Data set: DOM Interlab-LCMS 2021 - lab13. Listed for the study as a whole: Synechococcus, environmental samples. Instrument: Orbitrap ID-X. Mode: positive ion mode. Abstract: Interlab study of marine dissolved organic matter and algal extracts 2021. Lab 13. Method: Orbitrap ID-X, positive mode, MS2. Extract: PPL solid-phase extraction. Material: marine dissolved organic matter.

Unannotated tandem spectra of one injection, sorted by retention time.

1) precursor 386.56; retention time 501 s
above 40% of base peak: m/z 231.33; 249.36; 259.35; 263.39; 277.38; 291.41; 309.44; 319.43; 323.47; 337.46; 351.49; 351.53; 369.52; 386.65
10-40%: m/z 169.25; 245.36; 273.38

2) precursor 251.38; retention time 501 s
above 40% of base peak: m/z 125.15; 193.28; 209.32; 251.38
10-40%: m/z 59.11; 107.19; 121.22; 135.18; 135.21; 145.24; 149.21; 163.27; 167.24; 173.27; 191.26; 191.30; 219.32; 233.35
below 10%: m/z 69.10

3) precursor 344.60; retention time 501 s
above 40% of base peak: m/z 344.60
10-40%: m/z 229.41
below 10%: m/z 157.21; 214.37; 230.42

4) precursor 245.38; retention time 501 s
above 40% of base peak: m/z 135.21; 153.24; 181.27
10-40%: m/z 93.16; 139.21; 199.29
below 10%: m/z 55.07; 67.12; 79.13; 107.19; 109.21; 111.19; 117.19; 119.20; 163.24; 167.27; 213.32

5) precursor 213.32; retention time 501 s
above 40% of base peak: m/z 135.21; 153.24; 181.27
10-40%: m/z 79.13; 93.16; 107.19; 109.21; 111.19; 117.19; 139.21
below 10%: m/z 55.07; 67.12; 91.14; 111.15; 125.18; 163.24; 199.29

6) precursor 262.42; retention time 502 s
above 40% of base peak: m/z 181.27
10-40%: m/z 135.21; 139.21; 153.24; 199.29; 213.32
below 10%: m/z 93.16; 107.19; 109.21; 111.19; 117.19; 119.20; 163.24; 167.27; 203.31; 262.40

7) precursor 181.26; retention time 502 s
above 40% of base peak: m/z 135.21; 153.24; 181.27
10-40%: m/z 55.07; 67.12; 79.13; 91.14; 93.16; 107.19; 111.15; 111.19; 117.09; 117.19; 125.18; 139.21
below 10%: m/z 57.02; 57.99; 69.10; 99.06; 121.22; 123.20; 140.13; 181.23; 181.30

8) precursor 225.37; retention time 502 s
above 40% of base peak: m/z 57.09; 85.04; 93.16; 109.21; 165.25; 173.54; 197.35; 225.37
10-40%: m/z 55.07; 81.15; 107.19; 109.17; 118.10; 119.20; 123.20; 125.22; 141.14; 144.14; 151.26; 161.29; 162.17; 179.32

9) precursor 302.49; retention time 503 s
above 40% of base peak: m/z 95.14; 99.14; 217.34; 235.37
10-40%: m/z 149.24; 165.25; 171.29; 175.29; 177.27; 179.25; 189.31; 191.30; 207.34; 209.32; 267.42; 302.53

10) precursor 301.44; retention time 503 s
above 40% of base peak: m/z 95.14; 191.30; 199.31; 205.33; 233.35; 235.37; 241.36; 251.38; 265.41; 301.44; 301.48
10-40%: m/z 149.24; 177.27; 209.32; 217.34; 255.39

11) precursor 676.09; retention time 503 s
above 40% of base peak: m/z 156.26; 676.09
10-40%: m/z 173.54; 658.06
below 10%: m/z 87.85; 93.16; 95.14; 111.15; 121.18; 128.93; 128.94; 135.21; 149.21; 154.70; 157.26; 191.30; 238.38; 327.45; 331.52; 418.58; 596.00; 614.03; 615.03; 640.04; 658.91; 659.07; 676.03

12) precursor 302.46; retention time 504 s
above 40% of base peak: m/z 95.14; 99.14; 217.34; 235.37; 267.42
10-40%: m/z 131.22; 149.24; 165.25; 173.54; 175.29; 177.27; 189.31; 207.31; 207.34; 209.32; 253.36
below 10%: m/z 115.15

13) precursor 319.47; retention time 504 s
above 40% of base peak: m/z 199.31; 213.34; 241.36; 255.39; 259.39; 301.44; 319.47
10-40%: m/z 171.29; 173.54; 185.28; 227.37; 259.35; 273.42; 283.41; 319.43; 319.51

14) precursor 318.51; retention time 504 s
above 40% of base peak: m/z 137.20; 223.35; 241.36; 251.38; 255.39; 259.39; 265.41; 273.42; 301.44; 318.56
10-40%: m/z 191.30; 199.31; 213.34; 233.35; 259.35; 283.41

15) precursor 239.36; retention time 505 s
above 40% of base peak: m/z 121.22; 123.17; 161.26; 175.29; 179.28; 207.31; 239.36; 239.38
10-40%: m/z 55.07; 95.14; 101.12; 109.17; 111.15; 123.20; 133.23; 137.20; 193.31; 203.31; 221.34
below 10%: m/z 85.11

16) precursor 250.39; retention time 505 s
above 40% of base peak: m/z 190.31; 250.39
10-40%: m/z 69.14; 97.16; 134.23; 162.25; 191.32
below 10%: m/z 57.09; 94.16; 148.26; 162.29; 172.28; 176.28; 182.23; 218.33; 232.36; 250.36

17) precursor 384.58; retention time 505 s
above 40% of base peak: m/z 275.36; 289.39; 289.43; 307.42; 307.46; 317.45; 335.44; 335.48; 349.47; 349.51; 367.50; 367.54
10-40%: m/z 229.35; 247.34; 279.27; 321.45; 321.49; 353.38

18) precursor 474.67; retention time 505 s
above 40% of base peak: m/z 347.46; 347.49; 361.52; 365.49; 375.52; 379.52; 379.55; 389.55; 393.54; 407.54; 407.57; 421.60; 425.57; 425.60; 439.60; 439.63; 474.69
10-40%: m/z 474.65; 474.76

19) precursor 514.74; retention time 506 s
above 40% of base peak: m/z 173.54; 361.49; 371.52; 389.51; 403.54; 421.57; 421.60; 431.60; 435.60; 439.60; 449.59; 449.63; 450.59; 463.66; 467.62; 467.65; 481.65; 481.68; 482.65; 482.69
10-40%: m/z 343.49; 468.66; 481.72; 499.68; 499.72

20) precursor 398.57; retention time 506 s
above 40% of base peak: m/z 73.14; 131.20; 261.37; 275.40; 289.39; 303.42; 321.45; 331.45; 335.48; 345.51; 349.47; 349.51; 363.50; 363.54; 381.53; 381.57

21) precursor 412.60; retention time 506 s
above 40% of base peak: m/z 317.45; 335.48; 345.48; 349.51; 363.50; 377.53; 395.56; 412.73
10-40%: m/z 257.37; 285.39; 289.43; 299.42; 303.42; 345.51; 363.54; 395.60; 412.61; 412.69

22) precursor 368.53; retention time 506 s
above 40% of base peak: m/z 262.37
10-40%: m/z 101.16; 259.35; 263.37; 287.45; 291.41; 294.43; 333.50; 336.48; 351.49; 351.53; 368.54
below 10%: m/z 231.33; 277.38; 319.43; 333.46

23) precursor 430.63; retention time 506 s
above 40% of base peak: m/z 303.42; 321.45; 335.48; 353.51; 363.50; 381.53; 395.56; 413.59
10-40%: m/z 257.37; 275.40; 285.39; 317.45; 331.45; 367.54; 377.53; 381.50; 430.72

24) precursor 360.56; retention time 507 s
above 40% of base peak: m/z 163.24; 167.24; 261.37; 293.43
10-40%: m/z 107.16; 121.18; 135.18; 153.21; 195.29; 215.32; 233.35; 247.38; 301.44; 311.42; 325.49; 343.49; 360.65

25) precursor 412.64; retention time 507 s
above 40% of base peak: m/z 317.45; 335.48; 345.48; 349.51; 363.50; 377.53; 395.56
10-40%: m/z 257.37; 275.40; 285.39; 289.43; 299.42; 303.42; 331.48; 377.57; 412.61; 412.69; 412.73

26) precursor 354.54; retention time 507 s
above 40% of base peak: m/z 217.34; 259.39; 273.42; 277.38; 277.42; 291.45; 305.44; 319.47; 337.50
10-40%: m/z 203.27; 203.31; 217.30; 231.29; 263.35; 263.39; 323.43; 337.46

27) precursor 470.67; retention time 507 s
above 40% of base peak: m/z 215.34; 421.57; 435.60; 435.63; 453.63; 453.66
10-40%: m/z 102.19; 343.46; 361.49; 375.52; 375.55; 389.55; 393.54; 403.54; 403.57; 417.60; 421.60; 470.67; 470.70

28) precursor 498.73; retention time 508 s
above 40% of base peak: m/z 371.52; 385.55; 403.57; 431.60; 449.59; 449.63; 463.66; 464.66; 481.68
10-40%: m/z 357.52; 389.55; 413.57; 417.60; 421.57; 421.60; 435.63; 445.63; 445.66; 462.73; 463.62; 463.69; 481.65; 481.72; 482.69

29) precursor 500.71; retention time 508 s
above 40% of base peak: m/z 373.50; 391.53; 405.56; 415.59; 423.58; 433.58; 433.61; 447.64; 451.61; 451.64; 465.64; 465.67; 483.67; 483.70
10-40%: m/z 373.53; 387.56; 419.55; 419.59; 452.61; 466.68; 484.67; 500.80

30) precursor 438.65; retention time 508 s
above 40% of base peak: m/z 343.49; 371.52; 389.55; 403.57; 421.60; 438.61; 438.65
10-40%: m/z 283.41; 325.47; 329.46; 361.49; 361.52; 375.55; 385.55; 403.61; 421.57

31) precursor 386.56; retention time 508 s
above 40% of base peak: m/z 203.31; 231.33; 277.38; 291.41; 309.44; 319.43; 323.47; 337.46; 351.49; 351.53; 369.52; 386.65
10-40%: m/z 249.36; 259.35; 263.39; 305.40; 319.47

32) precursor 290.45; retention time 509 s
above 40% of base peak: m/z 171.27; 241.35
10-40%: m/z 107.19; 111.15; 111.19; 125.22; 135.21; 153.24; 163.24; 199.29; 213.32; 273.40
below 10%: m/z 136.18; 157.21; 167.27; 181.27; 195.29; 223.32

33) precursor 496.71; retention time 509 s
above 40% of base peak: m/z 401.56; 419.59; 429.58; 429.62; 433.61; 443.65; 447.61; 447.64; 461.64; 461.67; 479.67; 479.70
10-40%: m/z 173.54; 369.50; 383.53; 387.53; 401.59; 415.55; 433.65; 447.57; 462.68; 464.65; 480.67; 480.71; 496.68; 496.71; 496.75; 496.82

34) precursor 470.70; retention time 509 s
above 40% of base peak: m/z 215.34; 403.58; 421.57; 435.60; 435.63; 453.63
10-40%: m/z 315.44; 357.52; 361.49; 375.52; 375.55; 389.55; 393.54; 403.54; 417.61; 421.60; 453.66; 470.67

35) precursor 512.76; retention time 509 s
above 40% of base peak: m/z 417.57; 417.60; 435.60; 445.59; 445.63; 449.63; 463.62; 463.66; 477.65; 477.69; 478.69; 495.68; 495.71
10-40%: m/z 357.49; 371.52; 399.54; 399.58; 403.54; 413.57; 427.60; 459.66; 459.69; 464.62; 477.72; 478.65; 496.68; 496.72; 512.72; 512.76; 512.80; 512.84

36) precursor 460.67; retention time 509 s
above 40% of base peak: m/z 173.54; 287.41; 333.46; 347.49; 351.49; 361.49; 365.52; 375.52; 379.51; 393.54; 407.57; 411.57; 425.60
10-40%: m/z 301.41; 305.44; 315.44; 460.66; 460.69; 460.73; 460.76

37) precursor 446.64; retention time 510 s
above 40% of base peak: m/z 184.32; 319.43; 337.46; 351.49; 365.48; 379.51; 379.55; 397.54; 411.57; 429.74; 446.73
10-40%: m/z 231.33; 259.35; 273.38; 291.41; 301.41; 361.49; 369.52; 446.66; 446.77

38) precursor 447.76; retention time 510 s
above 40% of base peak: m/z 447.77
10-40%: m/z 184.32; 429.74; 447.61
below 10%: m/z 107.19; 161.29; 170.29; 173.54; 203.34; 210.36; 216.39; 367.50; 381.53; 399.56; 429.62; 430.65; 430.74; 431.60; 431.63; 447.64; 447.69; 447.74

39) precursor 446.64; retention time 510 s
above 40% of base peak: m/z 216.39; 431.60; 431.63
10-40%: m/z 173.55; 184.32; 207.31; 321.45; 325.47; 349.47; 371.52; 381.53; 385.55; 389.55; 399.54; 413.60; 417.57; 430.74

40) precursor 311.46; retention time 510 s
above 40% of base peak: m/z 191.30; 205.33; 217.34; 219.32; 233.35; 251.38; 263.39; 277.42; 279.40; 281.42
10-40%: m/z 135.18; 173.27; 235.37; 237.35; 261.37; 295.45; 311.46
